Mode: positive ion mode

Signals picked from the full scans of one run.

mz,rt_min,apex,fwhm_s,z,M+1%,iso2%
473.264,6.67,2.3e4,4,-,-,-
510.766,6.67,2.3e4,3,1,9,-
283.657,6.67,1.5e4,3,-,-,-
529.341,6.67,1.3e4,5,-,-,-
492.344,6.67,1.2e4,3,-,-,-
617.313,6.67,1.1e4,4,-,-,-
316.632,6.67,9.1e3,3,2,31,-
510.881,6.67,7.8e3,2,-,-,-
532.571,6.68,1.9e4,3,-,-,-
506.812,6.68,1.6e4,4,1,21,-
766.522,6.68,7.0e3,3,1,41,-
371.275,6.70,3.8e4,4,1,20,-
350.325,6.70,2.9e4,4,1,18,-
349.295,6.70,2.4e4,3,-,-,-
151.096,6.70,8.9e3,4,-,-,-
448.317,6.70,8.3e3,5,-,-,-
394.352,6.70,7.5e3,3,-,-,-
345.195,6.70,6.6e3,5,-,-,-
692.457,6.70,6.4e3,4,1,36,-
467.330,6.70,4.9e4,5,-,-,-
305.268,6.70,3.3e4,4,1,17,-
550.309,6.70,6.8e3,4,-,-,-
343.222,6.70,6.6e3,5,1,30,-
150.099,6.70,6.2e3,5,-,-,-
722.503,6.71,9.0e3,5,1,41,-
786.599,6.71,7.0e3,17,-,-,-
343.226,6.71,6.1e3,6,1,33,-
244.645,6.71,5.9e3,3,-,-,-
292.300,6.72,4.9e4,5,1,18,-
228.233,6.72,4.4e4,3,1,14,-
465.537,6.72,3.8e4,4,-,-,-
465.712,6.72,3.1e4,4,-,-,-
503.265,6.72,2.2e4,5,1,33,-
965.562,6.72,1.8e4,3,1,45,26
441.208,6.72,1.8e4,6,1,20,-
520.233,6.72,1.4e4,6,1,37,46
565.255,6.72,9.7e3,6,-,-,-
502.765,6.72,7.1e3,5,-,-,-
310.309,6.72,1.7e4,5,-,-,-
465.921,6.72,1.1e4,4,-,-,-
786.593,6.72,7.9e3,3,-,-,-
426.356,6.72,5.8e3,3,-,-,-
678.476,6.73,1.2e4,4,1,35,-
546.335,6.73,8.7e3,2,-,-,-
508.605,6.73,7.4e3,3,-,-,-
502.760,6.73,6.8e3,5,-,-,-
452.530,6.73,3.7e4,4,-,-,-
477.288,6.73,2.0e4,4,2,66,-
447.218,6.73,1.6e4,5,-,-,-
280.297,6.73,9.1e3,4,1,21,-
244.146,6.73,9.1e3,5,-,-,-
953.565,6.73,5.9e3,4,1,59,25
474.293,6.74,3.6e4,5,1,43,-
518.328,6.74,1.2e4,4,-,-,-
274.168,6.74,1.0e4,4,-,-,-
471.286,6.74,8.4e3,4,-,-,-
246.138,6.74,8.4e3,5,-,-,-
648.430,6.74,5.8e3,4,-,-,-
528.342,6.74,4.7e4,3,1,21,-
272.656,6.74,1.5e4,6,-,-,-
634.450,6.74,1.5e4,4,1,34,10
246.135,6.74,8.8e3,3,-,-,-
808.576,6.74,7.4e3,7,1,46,-
516.344,6.75,2.0e4,3,1,18,-
782.563,6.75,1.5e4,7,1,43,15
266.658,6.75,7.7e3,3,2,42,-
590.426,6.76,1.6e4,5,1,32,-
558.352,6.77,1.3e4,8,-,-,-
546.398,6.78,1.4e4,5,1,30,-
349.273,6.79,4.0e4,4,1,22,-
112.977,6.79,6.0e3,30,-,-,-
512.302,6.79,2.2e4,7,1,20,-
534.391,6.79,1.8e4,4,1,25,-
485.233,6.79,9.4e3,4,-,-,-
167.012,6.79,6.9e3,23,-,-,-
184.002,6.79,6.0e3,9,-,-,-
143.995,6.80,9.2e3,23,-,-,-
264.644,6.80,8.1e3,4,-,-,-
125.086,6.80,6.4e3,13,-,-,-
532.383,6.80,3.5e4,15,1,29,-
97.991,6.80,1.8e4,31,-,-,-
142.977,6.80,1.7e4,28,-,-,-
110.008,6.80,1.1e4,23,1,16,-
287.662,6.80,9.9e3,6,-,-,-
502.372,6.80,9.0e3,4,1,21,-
123.040,6.80,8.0e3,31,-,-,-
625.390,6.80,5.9e3,7,-,-,-
361.235,6.81,1.3e4,27,-,-,-
463.303,6.81,7.1e3,6,-,-,-
360.361,6.82,7.1e3,3,1,29,-
419.275,6.83,6.9e3,3,1,26,-
61.008,6.83,6.6e3,31,-,-,-
81.521,6.84,1.7e4,31,-,-,-
280.300,6.84,1.0e4,4,-,-,-
375.249,6.84,6.0e3,7,-,-,-
452.530,6.84,4.7e4,3,-,-,-
245.635,6.84,4.2e4,3,-,-,-
447.218,6.84,2.2e4,3,1,17,-
450.355,6.84,9.4e3,2,-,-,-
470.233,6.84,6.3e3,4,-,-,-
452.700,6.85,7.0e3,3,-,-,-
574.388,6.85,2.0e4,4,1,33,-
280.297,6.85,1.0e4,2,-,-,-
346.270,6.86,1.1e4,3,1,21,-
518.356,6.86,8.5e3,4,1,24,-
596.367,6.86,8.1e3,4,-,-,-
267.665,6.86,7.2e3,3,-,-,-
496.376,6.86,3.3e4,3,1,23,-
313.274,6.86,2.7e4,7,1,19,-
523.235,6.86,1.6e4,7,-,-,-
324.290,6.86,1.5e4,3,1,21,-
516.346,6.86,1.2e4,4,1,18,-
262.123,6.86,1.2e4,3,-,-,-
370.269,6.86,7.1e3,3,-,-,-
494.361,6.87,4.6e4,3,1,22,-
449.274,6.87,3.8e4,9,-,-,-
507.267,6.87,1.9e4,7,1,30,-
480.308,6.87,9.2e3,4,1,14,-
266.661,6.87,6.8e3,4,-,-,-
520.277,6.87,1.7e4,3,1,26,-
477.228,6.87,1.3e4,4,-,-,-
260.641,6.88,3.4e4,3,2,29,-
261.137,6.88,1.0e4,3,-,-,-
482.546,6.88,9.8e3,3,-,-,-
454.388,6.88,2.4e4,2,1,30,5
562.327,6.90,2.9e4,3,1,28,11
184.073,6.90,2.4e4,4,-,-,-
546.593,6.90,2.3e4,3,-,-,-
631.328,6.90,1.9e4,3,1,24,-
487.280,6.90,1.5e4,3,-,-,-
608.324,6.90,3.5e4,4,1,30,8
524.785,6.90,2.0e4,3,-,-,-
506.359,6.90,1.5e4,4,-,-,-
240.099,6.90,1.3e4,4,1,12,-
543.346,6.90,1.1e4,3,2,64,-
290.665,6.90,9.6e3,3,2,33,-
524.902,6.90,6.7e3,2,-,-,-
592.346,6.90,6.1e3,4,1,39,-
614.338,6.90,5.8e3,3,-,-,-
323.639,6.91,1.2e4,4,2,36,-
625.313,6.91,1.0e4,3,-,-,-
364.252,6.91,7.6e3,4,-,-,-
294.186,6.91,6.4e3,3,2,43,-
312.362,6.91,5.7e3,4,-,-,-
450.285,6.93,6.3e3,6,-,-,-
184.985,6.94,7.3e3,17,-,-,-
225.911,6.95,9.6e3,16,-,-,-
99.512,6.95,9.1e3,18,-,-,-
217.104,6.95,6.4e3,17,-,-,-
309.204,6.96,2.7e4,3,1,15,-
158.027,6.96,2.4e4,31,-,-,-
488.357,6.96,2.1e4,18,-,-,-
478.329,6.96,2.1e4,4,1,22,-
537.343,6.96,1.2e4,11,-,-,-
471.244,6.97,6.1e3,4,-,-,-
361.233,6.97,1.2e4,3,-,-,-
282.635,6.97,9.3e3,3,-,-,-
115.963,6.97,8.4e3,30,-,-,-
431.254,6.97,7.1e3,5,1,24,-
548.295,6.98,1.3e4,3,1,23,-
140.998,6.98,1.3e4,30,-,-,-
527.313,6.98,8.9e3,3,-,-,-
564.263,6.98,6.8e3,3,1,27,-
125.085,6.98,7.0e3,3,-,-,-
508.342,6.99,1.1e4,3,1,24,-
367.320,6.99,6.9e3,4,1,28,-
448.290,6.99,1.3e4,3,-,-,-
285.241,6.99,8.0e3,3,-,-,-
441.188,6.99,7.4e3,3,-,-,-
572.368,7.00,4.9e4,2,1,22,8
782.564,7.00,3.3e4,2,1,41,11
808.579,7.00,1.5e4,2,1,47,-
628.382,7.00,1.4e4,3,1,28,12
725.547,7.00,9.6e3,3,1,39,-
399.218,7.00,9.0e3,2,-,-,-
583.269,7.00,6.6e3,3,-,-,-
588.257,7.00,6.3e3,3,-,-,-
489.353,7.00,5.8e3,3,-,-,-
538.245,7.00,2.6e4,3,1,23,44
269.643,7.00,2.5e4,3,-,-,-
566.276,7.00,1.3e4,3,1,30,-
516.346,7.00,7.8e3,4,-,-,-
529.256,7.00,6.8e3,2,-,-,-
271.984,7.00,6.3e3,4,-,-,-
512.286,7.00,5.9e3,3,2,69,-
459.217,7.00,5.8e3,5,-,-,-
279.094,7.01,4.5e4,1,-,-,-
151.032,7.01,8.2e3,1,-,-,-
338.337,7.01,6.9e3,2,-,-,-
461.264,7.02,3.6e4,4,1,22,-
504.535,7.02,2.3e4,3,-,-,-
273.163,7.02,1.8e4,5,-,-,-
518.252,7.02,1.3e4,4,1,26,-
370.366,7.02,1.1e4,6,1,29,-
520.774,7.02,7.5e3,3,-,-,-
760.924,7.02,5.9e3,2,2,85,-
483.839,7.02,3.8e4,3,-,-,-
310.309,7.02,3.6e4,4,1,21,-
963.638,7.02,3.1e4,3,1,45,13
464.536,7.02,2.0e4,3,-,-,-
483.949,7.02,1.6e4,3,-,-,-
985.613,7.02,1.3e4,3,1,53,28
500.244,7.02,1.1e4,4,-,-,-
290.141,7.02,9.0e3,5,-,-,-
493.809,7.02,7.6e3,2,2,97,-
252.649,7.02,6.9e3,3,2,36,-
541.294,7.03,1.1e4,4,2,52,-
781.952,7.03,9.1e3,2,2,75,-
514.332,7.03,3.6e4,3,2,65,-
500.799,7.03,9.5e3,4,-,-,-
533.307,7.03,8.7e3,3,2,38,-
491.795,7.04,7.4e3,5,2,64,-
522.556,7.04,7.1e3,3,-,-,-
531.309,7.04,2.3e4,4,2,57,-
794.990,7.04,1.2e4,3,2,82,-
274.171,7.04,9.2e3,3,2,52,-
184.072,7.05,3.1e4,4,-,-,-
531.542,7.05,9.1e3,3,-,-,-
527.484,7.05,4.9e4,3,-,-,-
527.615,7.05,3.0e4,2,-,-,-
530.378,7.05,2.5e4,4,-,-,-
536.857,7.05,6.2e3,3,-,-,-
282.673,7.06,4.7e4,5,2,26,-
528.913,7.06,3.0e4,4,-,-,-
797.035,7.06,2.1e4,3,2,110,-
311.164,7.06,2.0e4,4,-,-,-
814.012,7.06,1.6e4,3,2,80,-
375.216,7.06,1.3e4,4,3,63,-
303.193,7.06,1.3e4,6,2,45,-
815.006,7.06,1.2e4,3,2,55,-
312.162,7.06,8.7e3,5,-,-,-
272.656,7.06,8.3e3,5,-,-,-
311.662,7.06,6.5e3,3,-,-,-
294.187,7.06,3.0e4,4,2,43,-
291.646,7.06,1.2e4,5,2,38,-
543.583,7.06,8.1e3,3,-,-,-
289.651,7.06,6.8e3,5,-,-,-
593.813,7.06,6.6e3,4,-,-,-
290.662,7.07,4.7e4,6,-,-,-
554.335,7.07,2.8e4,4,2,58,-
314.028,7.07,6.2e3,5,-,-,-
808.023,7.07,2.4e4,3,2,94,-
291.168,7.07,1.3e4,3,-,-,-
600.403,7.07,9.1e3,3,1,29,-
571.304,7.07,7.2e3,4,2,62,-
847.513,7.07,6.0e3,4,2,101,-
546.779,7.08,3.3e4,5,-,-,-
592.347,7.08,1.5e4,6,-,-,-
626.301,7.08,1.3e4,6,-,-,-
839.522,7.08,1.0e4,4,2,83,-
585.829,7.08,7.3e3,4,2,55,-
831.028,7.08,6.1e3,3,2,106,-
488.283,7.08,2.4e4,5,-,-,-
625.312,7.08,2.0e4,5,-,-,-
323.639,7.08,1.6e4,6,2,33,-
546.899,7.08,1.0e4,2,-,-,-
332.627,7.08,9.3e3,6,2,32,-
315.649,7.08,7.3e3,6,2,44,-
630.304,7.08,7.1e3,6,-,-,-
478.329,7.08,5.9e3,6,-,-,-
614.333,7.09,1.1e4,3,1,25,-
631.329,7.09,2.8e4,3,1,24,-
646.276,7.09,1.9e4,7,1,51,23
614.339,7.09,9.7e3,5,1,27,-
97.990,7.11,1.1e4,8,-,-,-
808.581,7.11,6.0e3,3,1,43,-
367.320,7.12,1.6e4,4,1,23,-
490.328,7.13,1.5e4,4,1,26,-
273.650,7.13,1.4e4,4,-,-,-
503.244,7.13,9.0e3,3,-,-,-
556.353,7.13,7.8e3,3,2,60,-
508.572,7.13,7.1e3,3,-,-,-
530.322,7.13,3.6e4,4,1,22,-
311.256,7.14,9.1e3,4,1,24,-
237.222,7.14,6.1e3,4,-,-,-
214.916,7.14,6.7e3,7,-,-,-
413.218,7.14,6.5e3,3,1,24,-
634.339,7.15,1.8e4,3,1,37,7
550.810,7.15,1.6e4,3,-,-,-
513.294,7.15,1.3e4,5,-,-,-
303.665,7.15,9.8e3,2,-,-,-
657.343,7.15,7.2e3,5,-,-,-
286.681,7.15,1.0e4,4,2,41,-
428.333,7.16,5.8e3,7,1,37,-
488.357,7.16,1.9e4,4,1,27,-
475.280,7.16,1.2e4,5,1,24,-
533.386,7.16,1.1e4,6,-,-,-
142.977,7.16,9.4e3,6,-,-,-
110.008,7.16,7.4e3,7,-,-,-
184.985,7.16,7.2e3,7,-,-,-
125.985,7.17,4.7e4,7,1,4,-
507.271,7.17,3.1e4,3,-,-,-
339.287,7.17,1.3e4,6,-,-,-
361.234,7.17,1.1e4,8,1,25,-
84.959,7.17,9.5e3,7,-,-,-
225.911,7.17,8.4e3,7,-,-,-
530.341,7.18,2.2e4,1,1,28,-
234.040,7.18,5.8e3,8,-,-,-
411.307,7.18,9.2e3,3,1,32,-
588.342,7.19,1.9e4,5,-,-,-
572.613,7.19,1.4e4,2,-,-,-
325.199,7.19,9.3e3,3,1,36,-
867.537,7.19,7.1e3,3,1,40,-
727.572,7.19,6.0e3,2,-,-,-
347.194,7.19,5.9e3,3,-,-,-
341.178,7.19,4.6e4,3,1,19,-
359.150,7.19,1.5e4,3,1,21,-
567.273,7.19,6.1e3,7,-,-,-
285.221,7.20,2.6e4,3,-,-,-
534.295,7.20,8.9e3,3,1,40,-
388.393,7.20,5.8e3,3,1,30,-
253.649,7.20,3.0e4,4,2,25,-
502.261,7.20,1.1e4,7,-,-,-
267.210,7.20,8.8e3,4,1,20,-
463.254,7.21,1.2e4,6,-,-,-
736.933,7.21,6.1e3,4,2,95,-
522.248,7.21,3.1e4,6,1,27,49
484.250,7.21,1.7e4,6,-,-,-
478.319,7.21,1.6e4,4,2,31,-
987.568,7.21,1.4e4,4,1,51,62
926.553,7.21,1.1e4,4,1,42,34
244.651,7.21,1.1e4,5,2,44,-
735.416,7.21,7.5e3,4,-,-,-
908.543,7.21,5.9e3,4,-,-,-
806.566,7.21,5.8e3,9,-,-,-
392.292,7.22,4.6e4,4,1,20,-
477.315,7.22,3.2e4,3,2,38,-
716.594,7.22,2.6e4,3,1,46,20
471.834,7.22,2.2e4,3,-,-,-
423.286,7.22,1.8e4,4,1,22,-
953.623,7.22,1.8e4,4,1,60,44
975.611,7.22,1.6e4,4,1,42,-
265.166,7.22,1.5e4,5,-,-,-
282.143,7.22,1.0e4,4,-,-,-
468.562,7.22,9.5e3,4,-,-,-
427.257,7.22,7.1e3,3,-,-,-
469.112,7.22,4.6e4,3,-,-,-
425.302,7.22,1.7e4,4,1,22,-
456.405,7.22,1.5e4,3,-,-,-
471.974,7.22,1.4e4,2,-,-,-
991.629,7.22,1.2e4,3,1,47,-
261.643,7.22,1.0e4,3,-,-,-
470.819,7.22,1.0e4,3,-,-,-
469.566,7.22,6.9e3,3,-,-,-
470.548,7.23,2.5e4,3,-,-,-
508.785,7.24,8.6e3,2,-,-,-
510.803,7.25,1.5e4,2,-,-,-
507.332,7.25,1.4e4,3,2,47,-
283.141,7.25,1.2e4,4,-,-,-
274.168,7.25,7.4e3,6,-,-,-
482.419,7.25,6.0e3,1,-,-,-
274.673,7.26,2.8e4,4,2,26,-
445.118,7.26,7.7e3,4,1,42,34
473.299,7.27,1.8e4,4,1,21,-
354.297,7.27,1.2e4,13,-,-,-
532.609,7.27,1.0e4,2,-,-,-
485.112,7.27,9.8e3,3,1,41,28
564.262,7.28,4.1e4,12,1,22,-
282.635,7.28,4.4e4,11,-,-,-
104.106,7.28,1.6e4,8,-,-,-
582.233,7.28,1.1e4,12,-,-,-
261.219,7.28,1.1e4,5,1,18,-
317.178,7.29,2.0e4,4,1,17,-
449.291,7.29,1.7e4,3,-,-,-
421.270,7.29,1.7e4,16,-,-,-
335.150,7.29,1.3e4,6,1,20,41
538.384,7.29,1.2e4,2,1,28,-
560.370,7.29,1.2e4,3,1,26,-
867.539,7.29,7.4e3,4,1,48,-
598.383,7.29,1.5e4,3,1,31,-
478.329,7.29,8.3e3,5,-,-,-
477.226,7.29,7.3e3,7,-,-,-
726.561,7.29,7.1e3,3,-,-,-
526.548,7.30,2.5e4,8,-,-,-
751.412,7.30,9.7e3,3,1,48,-
340.391,7.30,6.1e3,4,-,-,-
609.373,7.30,5.9e3,3,1,36,-
492.571,7.31,4.6e4,3,1,7,-
265.650,7.31,1.6e4,4,-,-,-
537.337,7.31,1.2e4,15,-,-,-
320.330,7.31,9.1e3,4,1,28,-
487.255,7.31,9.0e3,4,-,-,-
492.745,7.31,7.6e3,3,-,-,-
556.377,7.31,5.9e3,4,-,-,-
487.249,7.31,8.3e3,4,-,-,-
377.265,7.32,3.9e4,3,1,20,-
197.120,7.32,3.1e4,3,2,21,-
558.389,7.32,1.8e4,4,-,-,-
337.273,7.33,4.6e4,3,1,21,-
439.226,7.33,3.4e4,6,1,21,-
245.227,7.33,2.4e4,3,-,-,-
534.391,7.33,2.1e4,5,1,24,-
355.284,7.33,2.0e4,4,1,25,-
459.778,7.33,6.4e3,2,-,-,-
570.277,7.33,1.3e4,19,1,25,-
460.269,7.33,6.7e3,9,-,-,-
625.395,7.34,7.9e3,2,-,-,-
417.239,7.35,1.6e4,17,1,21,-
586.242,7.36,6.1e3,12,-,-,-
326.304,7.37,1.9e4,4,1,22,-
